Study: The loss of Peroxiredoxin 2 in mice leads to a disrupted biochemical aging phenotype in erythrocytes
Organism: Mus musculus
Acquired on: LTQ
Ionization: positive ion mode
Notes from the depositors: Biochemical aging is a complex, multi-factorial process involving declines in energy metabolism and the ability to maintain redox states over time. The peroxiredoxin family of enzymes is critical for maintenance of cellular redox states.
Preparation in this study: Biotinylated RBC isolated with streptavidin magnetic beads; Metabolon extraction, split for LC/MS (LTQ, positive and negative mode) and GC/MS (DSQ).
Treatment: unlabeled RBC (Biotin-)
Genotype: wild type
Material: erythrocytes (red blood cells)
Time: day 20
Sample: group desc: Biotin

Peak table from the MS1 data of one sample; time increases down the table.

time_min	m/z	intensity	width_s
4.85	561.8	6.3e4	1
4.85	969.4	6.1e4	2
4.85	784.4	6.1e4	3
4.85	641.4	3.8e4	3
4.85	677.2	2.9e4	3
4.85	572.6	2.7e4	3
4.85	579.7	2.2e4	3
4.85	800.1	1.6e4	3
4.85	333.5	8.6e3	5
4.86	673.5	6.6e4	2
4.86	572.1	5.2e4	3
4.86	526.2	4.4e4	2
4.86	802.6	4.2e4	2
4.86	585.1	3.2e4	3
4.86	583.2	3.2e4	2
4.86	823.1	6.3e4	2
4.86	586.7	5.8e4	2
4.86	686.0	4.7e4	2
4.86	841.7	4.0e4	2
4.86	666.0	3.7e4	3
4.86	582.4	3.3e4	3
4.86	693.6	3.2e4	3
4.86	597.3	2.9e4	2
4.86	811.4	2.6e4	3
4.86	590.3	2.2e4	2
4.86	723.1	2.2e4	2
4.86	821.7	1.8e4	2
4.86	506.4	1.4e4	2
4.86	479.2	1.0e4	4
4.86	341.6	8.1e3	3
4.87	718.3	6.5e4	2
4.87	710.9	6.4e4	1
4.87	712.8	4.9e4	2
4.87	613.6	4.1e4	4
4.87	832.0	4.1e4	3
4.87	609.5	3.6e4	2
4.87	727.7	3.5e4	2
4.87	840.7	2.9e4	1
4.87	610.4	2.9e4	3
4.87	459.3	2.1e4	2
4.87	715.4	1.9e4	3
4.87	867.5	1.8e4	2
4.87	838.4	1.6e4	2
4.87	672.9	1.3e4	2
4.87	501.4	8.5e3	2
4.88	624.8	6.6e4	2
4.88	626.2	4.4e4	4
4.88	643.6	4.1e4	2
4.88	726.8	3.9e4	3
4.88	503.3	3.1e4	2
4.88	725.7	3.1e4	3
4.88	647.1	2.2e4	2
4.88	859.2	1.3e4	3
4.88	480.3	8.9e3	3
4.88	577.4	1.7e4	2
4.88	670.9	1.5e4	2
4.88	435.3	1.5e4	4
4.88	564.4	1.4e4	3
4.89	453.4	2.0e4	4
4.89	560.3	1.4e4	3
4.89	370.4	1.0e4	8
4.90	411.1	4.0e4	5
4.90	343.2	3.2e4	3
4.90	410.1	2.9e4	3
4.90	423.3	2.0e4	3
4.90	291.2	1.8e4	3
4.90	119.0	9.3e3	11
4.90	108.2	7.3e3	12
4.90	502.7	6.9e3	2
4.91	255.2	4.0e4	6
4.91	619.4	1.1e4	3
4.91	371.1	1.0e4	5
4.91	745.6	7.7e3	4
4.91	614.0	7.3e3	4
4.91	458.1	7.2e3	6
4.92	411.9	3.5e4	7
4.92	284.1	2.7e4	3
4.92	336.5	1.7e4	7
4.92	381.2	1.0e4	3
4.92	667.4	9.3e3	2
4.92	621.6	7.8e3	5
4.92	632.9	7.7e3	3
4.93	262.0	3.3e4	3
4.93	184.2	2.2e4	16
4.93	574.3	1.5e4	2
4.93	628.2	1.4e4	2
4.93	810.2	1.4e4	5
4.93	488.3	1.1e4	3
4.93	835.4	1.1e4	5
4.93	156.2	9.4e3	13
4.93	612.5	9.2e3	3
4.93	622.3	8.5e3	2
4.93	804.8	8.5e3	3
4.93	749.5	8.2e3	2
4.93	690.4	8.1e3	4
4.93	470.3	8.0e3	4
4.93	503.3	5.7e4	3
4.93	261.2	1.8e4	4
4.93	714.3	1.2e4	3
4.93	705.0	1.1e4	3
4.93	439.3	1.1e4	4
4.93	725.1	1.0e4	3
4.93	703.2	8.8e3	3
4.93	624.1	6.8e3	2
4.93	491.4	6.7e3	4
4.94	586.2	5.3e4	2
4.94	591.4	4.4e4	2
4.94	633.4	1.2e4	5
4.94	406.0	1.1e4	4
4.94	659.0	1.1e4	6
4.94	541.6	1.1e4	2
4.94	480.8	9.8e3	6
4.94	744.7	9.8e3	3
4.94	738.4	8.3e3	3
4.94	519.1	8.2e3	4
4.95	356.1	6.8e4	2
4.95	403.0	5.6e4	2
4.95	399.2	5.5e4	3
4.95	402.2	3.7e4	2
4.95	630.3	2.7e4	3
4.95	361.2	2.7e4	3
4.95	408.3	2.4e4	2
4.95	635.4	1.8e4	3
4.95	611.4	1.0e4	4
4.95	568.9	8.7e3	3
4.96	689.0	2.0e4	2
4.96	473.4	2.0e4	2
4.96	434.3	1.5e4	2
4.96	444.3	1.4e4	4
4.96	358.2	1.3e4	10
4.96	449.2	1.3e4	5
4.96	674.3	1.0e4	3
4.96	679.5	9.7e3	2
4.96	948.1	9.4e3	3
4.96	672.8	8.7e3	3
4.96	352.3	4.9e4	2
4.96	389.2	3.8e4	2
4.96	412.2	2.7e4	4
4.96	390.1	1.8e4	5
4.96	518.3	1.2e4	3
4.96	723.4	6.7e3	2
4.97	345.0	6.4e4	2
4.97	353.3	3.4e4	2
4.97	351.2	3.1e4	2
4.97	388.2	2.5e4	3
4.97	350.2	2.1e4	3
4.97	452.3	1.9e4	2
4.97	113.2	1.4e4	13
4.98	167.0	5.3e4	98
4.98	298.3	4.2e4	2
4.98	594.4	8.7e3	4
4.98	840.4	8.0e3	4
4.98	606.1	1.4e4	3
4.98	706.3	7.6e3	3
4.99	572.8	1.1e4	3
4.99	659.9	9.2e3	2
4.99	609.4	8.0e3	3
5.00	576.2	2.6e4	3
5.00	500.3	2.1e4	4
5.00	525.0	1.8e4	3
5.00	522.3	1.6e4	1
5.00	523.2	1.4e4	2
5.00	507.4	1.4e4	2
5.00	132.3	1.2e4	5
5.00	524.1	1.1e4	3
5.00	579.3	8.3e3	3
5.01	311.2	5.8e4	2
5.01	333.3	4.2e4	3
5.01	334.2	2.2e4	6
5.01	505.4	2.1e4	4
5.01	676.3	1.7e4	3
5.01	467.2	1.0e4	6
5.01	597.4	7.9e3	7
5.01	571.5	7.4e3	4
5.01	327.2	2.9e4	11
5.01	320.1	2.7e4	2
5.01	242.2	2.4e4	10
5.01	517.4	2.3e4	2
5.01	512.3	2.2e4	3
5.01	296.2	2.1e4	4
5.01	433.3	1.6e4	8
5.01	466.1	1.4e4	3
5.01	486.2	8.5e3	4
5.01	583.2	7.1e3	7
5.02	244.1	4.3e4	5
5.02	328.2	2.9e4	6
5.02	309.3	2.4e4	3
5.02	557.3	1.7e4	11
5.02	627.2	9.2e3	6
5.03	437.3	5.1e4	2
5.03	430.2	1.4e4	3
5.03	253.1	6.3e4	2
5.03	646.4	1.1e4	3
5.03	710.7	8.6e3	8
5.03	616.7	8.5e3	3
5.03	483.4	7.5e3	4
5.03	640.2	6.9e3	6
5.04	316.3	5.4e4	3
5.04	247.2	3.9e4	3
5.04	804.7	1.5e4	4
